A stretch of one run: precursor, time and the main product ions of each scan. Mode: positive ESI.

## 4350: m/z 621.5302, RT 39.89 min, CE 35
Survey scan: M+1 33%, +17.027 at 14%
[(603.8958, 91)|(602.1299, 26)|(590.6044, 35)|(577.4973, 31)|(533.5310, 56)|(531.2951, 74)|(509.3510, 52)|(313.3846, 100)]

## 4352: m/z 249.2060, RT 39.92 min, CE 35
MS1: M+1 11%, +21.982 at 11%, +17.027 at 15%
[(231.0553, 17)|(225.7939, 2)|(221.0497, 3)|(207.9543, 4)|(207.1945, 3)|(203.0559, 12)|(189.1798, 3)|(175.0210, 8)|(172.9891, 100)|(137.0980, 2)|(123.1266, 2)|(117.0054, 7)|(114.8816, 27)|(100.9936, 4)]

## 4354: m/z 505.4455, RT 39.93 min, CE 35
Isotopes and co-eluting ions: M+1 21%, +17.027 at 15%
[(497.1181, 26)|(490.8788, 15)|(488.1044, 24)|(487.3670, 74)|(464.0420, 43)|(460.4030, 61)|(409.1133, 26)|(371.0642, 18)|(353.0644, 14)|(313.2026, 100)|(310.3301, 24)|(233.0256, 23)|(192.8944, 16)|(172.9063, 16)]

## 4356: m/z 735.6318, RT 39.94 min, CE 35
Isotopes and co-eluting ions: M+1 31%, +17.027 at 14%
[(726.1326, 49)|(708.3382, 100)|(695.9908, 56)|(668.0970, 74)|(634.5233, 88)|(369.0020, 60)|(313.1738, 59)|(244.2978, 69)]

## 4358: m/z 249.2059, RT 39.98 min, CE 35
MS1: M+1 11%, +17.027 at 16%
[(231.1119, 18)|(221.0012, 5)|(205.1962, 3)|(202.8740, 2)|(193.0108, 3)|(188.9686, 1)|(174.9824, 11)|(173.0252, 100)|(161.1625, 3)|(132.8932, 4)|(116.9368, 20)|(114.9493, 34)|(109.0082, 1)|(100.9687, 6)]

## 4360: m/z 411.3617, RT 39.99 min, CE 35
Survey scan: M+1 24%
[(402.1956, 67)|(392.8880, 77)|(383.4055, 95)|(339.2272, 39)|(321.8591, 41)|(284.9123, 100)|(225.2875, 67)|(219.1819, 41)|(201.1642, 52)|(197.2219, 87)|(163.1226, 59)|(160.9529, 57)|(157.1345, 41)|(135.0501, 41)]

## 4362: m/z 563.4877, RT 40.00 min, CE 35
[(554.0482, 40)|(546.4675, 26)|(545.8638, 100)|(508.9236, 22)|(476.3622, 26)|(438.4552, 22)|(429.3504, 20)|(428.5242, 24)|(371.3481, 22)|(324.9041, 48)|(313.1951, 64)|(311.3179, 27)|(283.3007, 20)|(255.0161, 29)]

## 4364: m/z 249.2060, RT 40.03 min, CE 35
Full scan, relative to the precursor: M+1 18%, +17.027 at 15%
[(231.0953, 15)|(208.0783, 4)|(206.9899, 2)|(203.0408, 13)|(193.1968, 4)|(175.1042, 10)|(173.0073, 100)|(164.8633, 1)|(140.8587, 1)|(132.8922, 1)|(127.0903, 2)|(116.9087, 16)|(114.9198, 50)|(100.9899, 10)]

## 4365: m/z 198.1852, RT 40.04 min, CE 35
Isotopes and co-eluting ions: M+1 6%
[(180.1965, 28)|(121.0303, 68)|(114.0017, 38)|(110.9919, 43)|(107.0051, 77)|(100.0022, 24)|(96.9902, 97)|(94.9421, 74)|(92.9785, 38)|(85.9244, 22)|(82.9637, 100)|(80.9328, 43)|(72.0422, 28)|(68.9526, 53)]

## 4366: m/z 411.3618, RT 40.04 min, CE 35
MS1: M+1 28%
[(393.3930, 100)|(383.4718, 17)|(369.6939, 13)|(321.7385, 14)|(310.3442, 14)|(297.2048, 11)|(239.1651, 9)|(212.9160, 17)|(206.0466, 14)|(205.1744, 14)|(193.1252, 9)|(171.1288, 17)|(159.1008, 10)|(133.1460, 9)]

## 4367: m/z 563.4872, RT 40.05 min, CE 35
[(554.2996, 30)|(550.7144, 59)|(549.8950, 53)|(546.5192, 59)|(545.4828, 27)|(521.6220, 48)|(491.3668, 48)|(460.0005, 30)|(451.4928, 51)|(324.3901, 75)|(312.6978, 50)|(293.2119, 34)|(255.0734, 100)|(233.1633, 43)]

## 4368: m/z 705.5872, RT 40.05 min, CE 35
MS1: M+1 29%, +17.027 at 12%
[(694.1544, 46)|(686.4777, 23)|(677.2127, 23)|(669.8191, 100)|(602.2744, 38)|(282.3206, 23)]

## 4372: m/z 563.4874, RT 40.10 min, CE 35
[(535.3586, 24)|(522.5003, 40)|(516.7028, 33)|(504.1442, 30)|(457.5612, 20)|(403.9330, 14)|(371.1484, 46)|(370.1883, 13)|(369.3399, 14)|(322.2657, 21)|(320.1442, 19)|(313.1750, 100)|(254.8039, 30)|(231.1924, 17)]

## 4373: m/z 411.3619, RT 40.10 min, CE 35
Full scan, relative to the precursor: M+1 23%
[(396.6897, 21)|(394.0953, 8)|(393.4090, 100)|(370.1258, 35)|(339.2291, 14)|(284.9934, 10)|(271.1066, 7)|(229.1141, 10)|(212.7783, 7)|(197.0769, 7)|(177.1214, 7)|(163.1192, 18)|(161.0771, 7)|(150.9429, 8)]

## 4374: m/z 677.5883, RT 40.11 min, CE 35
[(660.5027, 30)|(646.8809, 65)|(632.2656, 44)|(627.4037, 30)|(553.6477, 100)|(311.1129, 25)]

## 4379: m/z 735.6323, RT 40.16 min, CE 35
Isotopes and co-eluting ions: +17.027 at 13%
[(678.2328, 71)|(669.4856, 82)|(637.0561, 65)|(622.8499, 71)|(405.3702, 60)|(369.2285, 100)|(310.7584, 66)]

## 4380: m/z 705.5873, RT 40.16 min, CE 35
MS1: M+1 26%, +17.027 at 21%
[(687.4315, 100)|(335.2455, 61)]

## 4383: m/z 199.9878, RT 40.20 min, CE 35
[(183.9434, 2)|(183.2298, 1)|(181.9927, 6)|(181.0482, 1)|(171.9772, 2)|(171.1554, 2)|(158.9032, 100)|(155.9994, 1)|(112.0357, 2)|(97.8783, 2)|(94.9077, 1)|(92.9956, 1)]

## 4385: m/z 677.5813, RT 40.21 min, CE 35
[(659.7124, 39)|(658.9837, 37)|(633.9071, 37)|(631.5203, 40)|(620.2003, 43)|(561.5375, 33)|(456.1880, 100)|(427.0405, 46)|(413.3732, 39)|(390.3002, 43)|(369.3445, 92)|(323.3144, 46)]

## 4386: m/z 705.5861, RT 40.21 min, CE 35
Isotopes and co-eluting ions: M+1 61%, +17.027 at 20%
[(659.6557, 52)|(612.8746, 57)|(566.6406, 73)|(405.3367, 100)]

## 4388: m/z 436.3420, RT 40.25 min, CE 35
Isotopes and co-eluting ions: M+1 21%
[(428.1009, 2)|(419.3940, 8)|(418.0239, 2)|(408.7686, 3)|(400.0122, 2)|(397.7006, 1)|(391.8969, 1)|(391.1072, 100)|(354.7966, 2)|(327.0462, 2)|(242.8895, 1)|(167.1292, 2)|(149.0502, 5)]

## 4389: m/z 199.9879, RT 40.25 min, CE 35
[(158.9404, 100)|(156.9927, 1)|(110.9497, 1)|(107.1231, 1)|(96.8710, 1)|(83.9818, 1)|(82.9482, 3)|(81.8685, 2)|(68.9513, 2)]

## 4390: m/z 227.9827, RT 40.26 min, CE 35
[(210.1292, 6)|(209.1239, 4)|(200.2425, 1)|(186.9360, 100)|(182.9636, 2)|(168.9891, 3)|(155.0234, 1)]

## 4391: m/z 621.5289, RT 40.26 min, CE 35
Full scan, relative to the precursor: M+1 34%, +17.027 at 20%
[(598.0616, 80)|(574.5776, 35)|(487.3696, 100)|(463.2411, 51)|(429.1533, 50)|(355.2855, 26)|(291.3199, 53)|(211.1659, 50)]

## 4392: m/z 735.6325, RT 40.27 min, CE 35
[(717.6865, 100)|(637.5306, 93)|(484.6299, 62)]

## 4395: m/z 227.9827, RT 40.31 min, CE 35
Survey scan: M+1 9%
[(210.0664, 8)|(209.1462, 9)|(206.9920, 3)|(199.1772, 2)|(191.1179, 4)|(186.8728, 100)|(137.0967, 2)|(109.0529, 3)|(94.9309, 2)]

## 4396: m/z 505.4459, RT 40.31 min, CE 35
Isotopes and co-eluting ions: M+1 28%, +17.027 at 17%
[(488.2085, 42)|(487.2055, 100)|(460.7416, 14)|(459.0462, 16)|(441.2700, 23)|(371.2542, 75)|(310.3322, 47)|(280.1882, 21)|(255.1111, 32)|(197.0886, 21)|(163.8446, 18)]

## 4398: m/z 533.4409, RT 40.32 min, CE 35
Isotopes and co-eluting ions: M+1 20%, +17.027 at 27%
[(521.5384, 27)|(515.6040, 21)|(511.4579, 45)|(505.1089, 100)|(368.2944, 23)|(313.3686, 25)]

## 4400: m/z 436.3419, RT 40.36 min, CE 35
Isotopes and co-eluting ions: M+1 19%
[(429.2419, 6)|(419.0772, 2)|(418.1673, 2)|(394.4056, 5)|(391.7093, 2)|(391.1053, 100)|(372.9704, 1)|(356.8128, 1)|(331.1218, 2)|(317.0416, 2)|(211.1431, 3)|(159.1786, 2)|(153.0098, 1)|(148.9162, 6)]

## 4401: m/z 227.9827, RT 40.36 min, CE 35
[(210.0998, 5)|(209.0136, 12)|(186.9320, 100)|(171.0427, 2)|(133.0046, 1)|(130.0594, 2)|(109.0742, 2)]

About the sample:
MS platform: LTQ-FT (Thermo Fisher Scientific)
This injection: blank injection
Study: LC-MS analysis of parsley
